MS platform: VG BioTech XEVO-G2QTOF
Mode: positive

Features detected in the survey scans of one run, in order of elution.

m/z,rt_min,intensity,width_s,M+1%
104.106,10.05,1.1e2,5,-
673.219,10.05,1.1e2,3,-
224.158,10.06,2.0e2,2,-
156.988,10.06,1.5e2,3,-
279.231,10.06,1.3e2,2,-
141.984,10.06,3.1e2,7,-
252.138,10.07,1.5e2,1,-
85.076,10.07,1.5e2,3,-
112.517,10.07,3.4e2,3,-
123.117,10.07,1.3e2,2,-
190.959,10.07,1.9e2,2,-
178.990,10.07,1.3e2,1,-
265.149,10.07,1.2e2,3,-
127.037,10.08,1.1e2,3,-
648.213,10.08,1.4e2,2,-
223.982,10.08,1.2e2,2,-
223.992,10.09,2.1e2,2,-
297.082,10.09,1.3e2,2,-
237.220,10.09,1.1e2,6,-
279.233,10.10,1.6e2,6,-
160.096,10.10,1.1e2,4,-
449.116,10.10,1.7e2,4,-
106.085,10.10,1.2e2,5,-
111.520,10.13,6.1e2,7,-
112.518,10.13,4.3e2,4,-
110.019,10.13,2.7e2,4,-
132.531,10.13,1.6e2,4,-
153.958,10.13,1.6e2,3,-
158.961,10.13,1.5e2,4,-
102.128,10.13,1.1e2,3,-
91.504,10.13,2.4e2,2,-
158.117,10.13,1.1e2,5,-
111.522,10.14,3.8e2,7,-
151.032,10.14,2.3e2,8,-
147.932,10.14,1.3e2,5,-
131.534,10.14,2.7e2,4,-
113.019,10.14,1.7e2,1,-
142.990,10.14,1.4e2,1,-
317.116,10.14,1.2e2,2,-
249.124,10.14,1.1e2,2,-
142.122,10.15,4.1e2,9,-
109.521,10.15,1.6e2,2,-
195.993,10.15,1.4e2,2,-
297.244,10.15,1.2e2,4,-
101.070,10.15,1.2e2,1,-
182.963,10.16,2.2e2,4,-
143.959,10.16,1.3e2,4,-
116.071,10.16,1.9e2,1,-
223.986,10.16,3.0e2,6,-
94.045,10.16,2.8e2,2,-
149.019,10.17,3.1e2,1,-
381.083,10.17,2.0e2,7,-
163.038,10.17,5.1e2,10,-
265.158,10.18,2.1e2,1,-
648.212,10.18,1.8e2,4,-
101.071,10.18,1.2e2,3,-
171.149,10.18,1.2e2,4,-
174.955,10.18,1.2e2,2,-
130.047,10.18,2.6e2,4,-
251.138,10.19,4.6e2,6,-
130.051,10.19,3.0e2,4,-
147.079,10.19,1.2e2,2,-
144.979,10.19,1.1e2,1,-
182.959,10.19,1.6e2,3,-
149.930,10.20,1.5e2,1,-
114.017,10.20,1.3e2,2,-
283.262,10.20,4.3e2,5,-
284.912,10.20,2.7e2,3,-
190.955,10.20,1.5e2,4,-
160.980,10.20,1.3e2,3,-
186.982,10.20,3.7e2,2,-
178.988,10.20,1.8e2,1,-
115.963,10.20,1.5e2,2,-
251.141,10.21,4.1e2,2,-
188.958,10.21,1.8e2,3,-
128.106,10.21,1.5e2,3,-
94.044,10.22,3.3e2,3,-
156.992,10.22,1.9e2,1,-
176.090,10.22,1.5e2,2,-
139.985,10.22,3.5e2,4,-
90.507,10.23,4.3e2,2,-
113.016,10.23,3.6e2,5,16
648.222,10.23,2.0e2,1,-
160.095,10.23,1.4e2,3,-
156.986,10.23,1.6e2,1,-
250.125,10.23,1.2e2,4,-
225.167,10.24,1.9e2,3,-
102.129,10.24,1.1e2,2,-
91.503,10.24,2.7e2,3,-
140.994,10.24,2.6e2,1,-
223.989,10.24,2.5e2,5,-
449.110,10.24,2.0e2,1,-
158.963,10.24,1.5e2,2,-
190.959,10.25,1.6e2,5,-
156.992,10.25,2.6e2,4,-
110.019,10.25,1.8e2,2,-
267.266,10.25,1.8e2,2,-
178.991,10.25,1.5e2,1,-
176.086,10.25,1.1e2,2,-
265.153,10.26,1.8e2,2,-
